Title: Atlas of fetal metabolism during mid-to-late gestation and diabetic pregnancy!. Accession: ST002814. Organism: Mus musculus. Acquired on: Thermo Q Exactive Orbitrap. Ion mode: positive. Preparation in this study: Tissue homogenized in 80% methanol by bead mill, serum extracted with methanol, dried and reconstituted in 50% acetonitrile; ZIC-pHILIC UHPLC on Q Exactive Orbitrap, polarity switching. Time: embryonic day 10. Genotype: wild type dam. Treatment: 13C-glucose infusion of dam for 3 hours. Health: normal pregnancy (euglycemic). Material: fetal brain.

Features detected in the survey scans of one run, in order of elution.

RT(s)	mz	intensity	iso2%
758	176.961	1.4e4	-
758	188.092	8.9e3	-
758	200.183	7.8e3	-
758	172.169	7.5e3	-
758	117.139	7.3e3	-
758	370.233	7.2e3	-
758	167.106	7.2e3	-
758	235.056	7.1e3	-
758	151.086	6.4e3	-
758	153.051	6.4e3	-
762	175.180	2.0e5	-
762	136.021	4.8e4	-
762	97.992	4.0e4	-
762	295.077	3.5e4	-
762	166.064	2.3e4	-
762	313.983	1.1e4	-
762	192.167	1.1e4	-
762	179.090	9.8e3	-
762	317.047	9.7e3	-
762	244.033	8.9e3	-
762	180.102	8.1e3	-
762	391.052	7.5e3	-
762	198.097	7.3e3	-
762	300.891	6.6e3	-
762	462.145	6.1e3	-
765	212.176	7.6e4	-
765	180.044	4.6e4	-
765	169.133	1.4e4	-
765	124.041	1.3e4	-
765	141.091	9.5e3	-
765	161.092	7.7e3	-
765	87.079	7.5e3	-
765	380.894	7.4e3	-
765	95.061	7.3e3	-
765	280.935	6.8e3	-
765	300.983	6.2e3	-
765	134.045	5.1e3	-
765	201.123	4.9e3	-
768	175.104	3.9e4	-
768	175.086	3.4e4	-
